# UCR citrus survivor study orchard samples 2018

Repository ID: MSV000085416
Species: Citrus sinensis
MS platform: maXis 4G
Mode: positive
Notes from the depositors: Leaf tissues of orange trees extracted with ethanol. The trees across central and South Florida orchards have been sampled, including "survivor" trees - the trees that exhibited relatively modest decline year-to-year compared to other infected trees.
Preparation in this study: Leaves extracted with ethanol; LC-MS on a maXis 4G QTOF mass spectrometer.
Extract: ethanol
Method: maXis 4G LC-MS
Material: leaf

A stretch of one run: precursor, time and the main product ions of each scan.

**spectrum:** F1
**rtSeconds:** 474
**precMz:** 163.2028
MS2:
(79.081) 7
(81.097) 31
(93.101) 6
(95.117) 5
(107.121) 66
(108.125) 3
(121.142) 5
(163.203) 100

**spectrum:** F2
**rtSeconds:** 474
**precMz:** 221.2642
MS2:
(81.097) 13
(95.117) 17
(105.105) 5
(107.121) 12
(109.137) 13
(119.126) 17
(121.141) 14
(123.158) 11
(133.146) 18
(135.162) 19
(147.167) 22
(149.183) 12
(161.187) 11
(163.203) 13
(175.208) 8
(203.248) 100
(204.252) 16
(221.265) 84

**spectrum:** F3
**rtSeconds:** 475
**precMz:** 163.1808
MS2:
(79.070) 7
(81.086) 35
(93.088) 6
(95.104) 6
(107.107) 75
(108.111) 5
(121.125) 6
(135.145) 4
(163.181) 100

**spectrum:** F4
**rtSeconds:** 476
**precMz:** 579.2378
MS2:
(251.085) 4
(268.087) 5
(319.114) 3
(334.141) 10
(335.148) 52
(336.152) 13
(349.165) 5
(579.239) 100

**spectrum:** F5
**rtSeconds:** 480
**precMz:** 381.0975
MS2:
(335.065) 100
(336.068) 18
(381.097) 12

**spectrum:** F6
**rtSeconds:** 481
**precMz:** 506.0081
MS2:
(188.985) 2
(208.034) 4
(222.047) 2
(223.053) 3
(238.072) 7
(248.052) 2
(255.007) 3
(256.987) 2
(264.004) 11
(264.987) 38
(265.989) 5
(266.056) 24
(267.060) 3
(282.011) 2
(436.030) 3
(490.060) 2
(506.009) 100

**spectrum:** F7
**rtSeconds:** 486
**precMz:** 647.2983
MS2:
(81.031) 7
(125.057) 7
(243.099) 6
(243.173) 5
(297.113) 4
(321.146) 54
(321.237) 5
(322.149) 15
(327.162) 6
(345.241) 14
(346.243) 9
(349.142) 100
(350.144) 35
(644.234) 5

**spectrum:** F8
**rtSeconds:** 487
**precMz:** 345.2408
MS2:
(81.030) 71
(81.069) 9
(96.088) 4
(99.041) 5
(107.085) 7
(119.085) 6
(121.100) 7
(125.056) 68
(143.068) 6
(147.119) 9
(159.115) 4
(161.128) 6
(163.152) 12
(177.041) 10
(189.058) 7
(203.032) 4
(203.178) 7
(217.139) 5
(227.076) 8
(243.173) 100
(244.179) 15
(261.132) 5
(261.182) 13
(267.077) 4
(276.086) 7
(281.042) 7
(295.030) 6
(313.139) 6
(321.069) 4
(343.205) 4
(343.230) 10
(345.242) 63

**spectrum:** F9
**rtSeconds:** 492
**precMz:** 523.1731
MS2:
(104.106) 3
(159.119) 2
(163.038) 3
(175.039) 2
(183.047) 3
(184.074) 8
(189.044) 2
(214.057) 2
(226.122) 3
(227.068) 3
(229.086) 3
(260.098) 2
(265.086) 22
(266.083) 5
(267.156) 2
(281.077) 17
(283.101) 2
(296.163) 2
(299.094) 3
(306.104) 2
(311.135) 2
(313.144) 4
(314.147) 2
(327.160) 2
(337.275) 3
(341.259) 2
(342.129) 2
(353.303) 14
(354.309) 2
(420.146) 2
(460.286) 2
(469.179) 2
(506.353) 2
(521.161) 14
(521.256) 4
(523.173) 100

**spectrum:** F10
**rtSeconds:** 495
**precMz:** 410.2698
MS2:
(86.024) 7
(121.029) 23
(164.072) 17
(165.074) 3
(180.066) 70
(181.070) 7
(248.129) 8
(342.210) 5
(410.270) 100

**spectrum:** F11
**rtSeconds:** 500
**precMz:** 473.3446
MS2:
(171.082) 1
(175.038) 3
(189.056) 4
(189.088) 1
(191.034) 2
(203.031) 1
(203.072) 2
(227.070) 1
(229.085) 5
(239.069) 2
(243.102) 1
(245.081) 20
(246.084) 5
(283.135) 1
(417.099) 3
(418.100) 1
(471.140) 1
(471.254) 1
(473.345) 100

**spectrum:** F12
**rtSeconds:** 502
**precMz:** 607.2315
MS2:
(347.256) 6
(365.138) 87
(366.140) 20
(505.164) 7
(607.231) 100

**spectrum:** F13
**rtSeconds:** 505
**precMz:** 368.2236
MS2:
(81.071) 7
(85.068) 13
(95.084) 13
(107.079) 4
(116.052) 7
(136.122) 5
(151.074) 4
(159.034) 5
(160.924) 6
(172.119) 4
(180.080) 11
(181.090) 59
(182.091) 15
(194.096) 24
(195.099) 7
(196.112) 100
(197.120) 8
(208.114) 4
(210.127) 24
(211.131) 9
(219.100) 12
(224.105) 4
(224.145) 5
(233.121) 10
(241.092) 5
(241.142) 5
(248.149) 27
(266.155) 67
(267.162) 14
(276.207) 5
(298.220) 5
(308.089) 6
(311.195) 5
(350.235) 8
(357.133) 5
(366.349) 6

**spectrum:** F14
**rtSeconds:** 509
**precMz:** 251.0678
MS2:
(77.040) 12
(105.032) 13
(107.084) 8
(121.097) 10
(123.040) 15
(134.106) 8
(136.929) 13
(143.073) 12
(156.104) 10
(165.055) 8
(167.144) 12
(177.043) 22
(181.087) 19
(181.922) 9
(182.099) 8
(194.075) 18
(194.094) 18
(195.052) 8
(197.050) 15
(203.012) 9
(205.101) 7
(205.197) 6
(206.097) 17
(208.116) 16
(220.116) 30
(221.118) 10
(227.060) 14
(232.080) 11
(233.105) 9
(233.188) 11
(234.130) 94
(235.137) 31
(237.146) 8
(239.074) 8
(247.103) 9
(251.071) 100

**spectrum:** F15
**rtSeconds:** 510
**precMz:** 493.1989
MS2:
(145.103) 3
(155.934) 2
(161.133) 5
(177.169) 2
(195.105) 2
(204.085) 3
(221.048) 3
(229.082) 3
(234.128) 5
(235.134) 3
(236.144) 4
(243.104) 3
(245.082) 2
(245.129) 2
(250.160) 9
(253.087) 3
(259.104) 3
(264.139) 6
(265.085) 24
(266.086) 3
(267.101) 3
(267.158) 2
(268.172) 3
(271.105) 2
(313.159) 3
(316.209) 8
(317.219) 3
(391.221) 3
(398.143) 2
(409.227) 3
(422.181) 4
(423.188) 3
(475.255) 2
(490.186) 3
(491.296) 3
(493.200) 100

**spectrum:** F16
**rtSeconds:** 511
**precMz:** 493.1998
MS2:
(109.061) 6
(116.069) 4
(161.136) 4
(183.105) 6
(189.059) 5
(191.035) 5
(196.113) 6
(205.090) 4
(213.054) 5
(218.096) 5
(220.112) 8
(229.050) 25
(230.054) 6
(234.127) 8
(235.136) 9
(236.142) 6
(243.102) 9
(245.119) 9
(250.159) 41
(252.142) 5
(263.070) 10
(264.142) 9
(265.082) 16
(265.142) 5
(274.152) 4
(313.139) 6
(316.204) 11
(337.197) 8
(347.229) 6
(393.138) 5
(409.231) 8
(422.178) 7
(423.199) 5
(425.204) 4
(491.269) 7
(493.200) 100

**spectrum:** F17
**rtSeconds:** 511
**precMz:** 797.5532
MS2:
(81.031) 5
(125.057) 8
(161.133) 5
(241.156) 12
(285.182) 18
(343.224) 26
(344.228) 5
(375.250) 29
(376.255) 6
(445.293) 100
(446.296) 28

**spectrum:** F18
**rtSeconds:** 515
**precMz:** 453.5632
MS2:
(81.111) 8
(95.133) 13
(107.138) 9
(109.121) 9
(119.145) 11
(121.091) 19
(121.162) 14
(133.172) 17
(135.180) 13
(143.159) 9
(145.173) 20
(147.189) 21
(157.179) 16
(159.197) 15
(161.178) 10
(163.195) 9
(169.186) 15
(171.202) 11
(173.221) 16
(175.127) 13
(175.199) 12
(187.241) 15
(193.220) 9
(199.244) 10
(211.254) 9
(215.248) 11
(216.211) 14
(224.263) 12
(229.201) 38
(229.271) 13
(281.326) 9
(339.401) 10
(363.450) 34
(381.468) 75
(382.472) 16
(451.435) 100

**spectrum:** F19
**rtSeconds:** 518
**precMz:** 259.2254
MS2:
(161.140) 2
(171.165) 4
(173.148) 2
(177.142) 3
(189.151) 6
(201.154) 7
(203.136) 2
(205.150) 7
(213.160) 5
(215.177) 2
(217.158) 5
(217.195) 2
(227.184) 14
(228.193) 3
(229.163) 34
(230.167) 8
(241.210) 1
(242.215) 1
(243.185) 4
(244.191) 5
(259.226) 100

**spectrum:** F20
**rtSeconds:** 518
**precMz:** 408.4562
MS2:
(93.118) 6
(108.143) 2
(121.088) 27
(147.142) 4
(152.146) 4
(159.194) 4
(164.154) 3
(171.127) 2
(173.182) 5
(180.154) 10
(181.171) 2
(187.169) 14
(201.151) 2
(203.173) 4
(215.140) 2
(217.187) 2
(228.213) 4
(230.233) 6
(246.235) 50
(247.240) 9
(257.206) 4
(281.218) 8
(311.280) 4
(329.303) 5
(335.332) 3
(340.358) 3
(387.387) 2
(390.395) 3
(408.456) 100

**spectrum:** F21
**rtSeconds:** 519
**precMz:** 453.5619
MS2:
(95.134) 15
(105.122) 10
(119.146) 27
(121.161) 19
(131.151) 14
(133.167) 35
(143.157) 11
(145.175) 18
(147.189) 22
(157.181) 20
(159.196) 17
(161.212) 17
(163.194) 14
(173.219) 28
(175.199) 17
(177.216) 11
(182.192) 11
(183.208) 12
(184.213) 9
(187.239) 18
(189.148) 16
(197.230) 11
(199.247) 9
(203.172) 9
(211.254) 14
(225.275) 11
(227.254) 13
(229.199) 39
(237.282) 9
(295.354) 10
(321.380) 10
(335.406) 9
(337.419) 15
(363.448) 44
(381.469) 100
(382.472) 21

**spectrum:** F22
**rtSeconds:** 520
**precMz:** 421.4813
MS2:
(81.109) 8
(99.033) 17
(107.141) 4
(131.113) 12
(145.174) 13
(155.089) 27
(177.140) 6
(183.133) 100
(185.228) 5
(189.149) 33
(203.169) 8
(227.185) 4
(243.222) 15
(251.189) 8
(255.227) 9
(283.275) 6
(293.262) 7
(319.295) 5
(353.313) 7
(387.304) 10
(401.414) 10
(405.329) 8
(406.329) 5
(419.428) 13
(421.481) 4

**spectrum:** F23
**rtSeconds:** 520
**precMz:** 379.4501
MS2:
(107.141) 4
(121.161) 4
(133.165) 7
(145.172) 4
(147.190) 12
(157.179) 4
(159.198) 5
(165.152) 3
(173.181) 3
(187.127) 5
(205.202) 3
(215.142) 7
(215.179) 8
(217.228) 22
(229.165) 3
(229.203) 3
(239.293) 3
(241.206) 7
(241.246) 3
(245.201) 6
(257.211) 22
(258.215) 5
(259.224) 6
(263.312) 3
(269.213) 3
(271.231) 10
(279.319) 3
(283.241) 3
(297.259) 3
(297.300) 3
(313.300) 58
(314.299) 7
(325.304) 10
(339.327) 5
(363.448) 8
(379.449) 100

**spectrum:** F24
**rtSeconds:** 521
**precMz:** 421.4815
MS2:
(81.111) 6
(95.130) 9
(99.032) 5
(119.143) 5
(121.160) 7
(132.118) 5
(133.168) 5
(145.174) 5
(147.193) 6
(155.087) 44
(159.112) 5
(181.146) 4
(183.134) 100
(189.149) 21
(197.158) 5
(203.137) 6
(203.174) 5
(227.181) 5
(229.205) 7
(241.207) 4
(243.222) 20
(261.252) 5
(277.229) 6
(301.784) 5
(369.373) 10
(373.367) 5
(388.321) 5
(401.416) 14
(419.365) 6
(419.431) 21

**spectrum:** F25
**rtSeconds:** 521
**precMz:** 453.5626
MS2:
(81.109) 20
(93.116) 15
(107.139) 17
(109.118) 20
(119.144) 35
(121.161) 15
(129.133) 26
(131.150) 19
(133.167) 30
(143.157) 20
(145.174) 43
(147.189) 35
(157.180) 33
(159.197) 34
(171.200) 15
(173.218) 44
(175.199) 45
(183.208) 19
(185.225) 18
(187.205) 22
(187.241) 24
(195.211) 14
(199.247) 27
(203.242) 14
(225.277) 15
(227.257) 16
(229.200) 72
(247.300) 16
(279.350) 15
(297.352) 16
(319.397) 34
(323.400) 17
(337.420) 44
(339.399) 16
(381.469) 100
(382.470) 34

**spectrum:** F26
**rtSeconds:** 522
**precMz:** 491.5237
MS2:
(161.212) 7
(181.180) 7
(196.210) 7
(215.141) 5
(252.300) 25
(253.305) 6
(257.209) 17
(271.233) 16
(272.235) 4
(313.300) 100
(314.303) 22

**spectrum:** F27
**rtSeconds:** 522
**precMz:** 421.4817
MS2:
(81.110) 12
(99.033) 26
(101.109) 6
(123.147) 6
(131.114) 10
(145.178) 8
(147.194) 7
(155.088) 23
(183.132) 100
(185.173) 5
(189.146) 19
(193.196) 6
(203.175) 19
(219.278) 7
(229.198) 9
(231.193) 7
(241.169) 6
(243.218) 15
(255.232) 6
(265.736) 5
(267.238) 7
(280.750) 6
(303.212) 7
(315.208) 5
(315.840) 5
(321.232) 6
(334.317) 6
(349.237) 8
(387.452) 6
(388.300) 5
(401.414) 7
(405.308) 7
(405.409) 6
(406.334) 6
(419.427) 15
(421.488) 8

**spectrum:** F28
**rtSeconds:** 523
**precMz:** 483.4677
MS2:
(105.096) 13
(107.113) 12
(109.128) 20
(119.115) 24
(121.131) 14
(131.119) 25
(133.133) 22
(145.139) 42
(149.035) 49
(159.157) 16
(161.136) 69
(161.174) 21
(163.191) 20
(173.136) 13
(189.100) 35
(189.210) 15
(190.106) 14
(199.196) 12
(201.215) 22
(203.122) 27
(203.227) 16
(243.164) 30
(251.118) 12
(259.161) 15
(263.112) 29
(267.240) 18
(319.187) 20
(319.315) 19
(337.333) 15
(339.376) 46
(363.358) 100
(364.360) 17
(375.263) 23
(381.373) 87
(382.376) 23
(483.464) 62

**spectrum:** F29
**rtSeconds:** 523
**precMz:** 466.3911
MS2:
(183.088) 13
(220.168) 7
(234.185) 11
(235.194) 10
(250.221) 66
(251.225) 13
(316.284) 6
(339.374) 100
(340.379) 22
(419.292) 5
(466.391) 39

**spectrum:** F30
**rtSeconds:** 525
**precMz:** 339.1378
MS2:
(81.034) 7
(83.048) 10
(84.052) 2
(85.027) 2
(93.025) 2
(95.042) 8
(101.029) 3
(107.037) 5
(109.056) 7
(111.070) 2
(115.084) 2
(121.047) 4
(123.064) 5
(127.061) 3
(137.036) 2
(139.052) 3
(144.032) 3
(146.034) 2
(149.064) 9
(161.060) 2
(163.078) 4
(171.036) 2
(174.910) 2
(175.073) 2
(210.108) 3
(218.748) 3
(228.983) 3
(242.958) 4
(258.981) 2
(287.916) 3
(297.983) 3
(307.948) 4
(309.926) 6
(336.948) 3
(337.127) 3
(339.139) 100
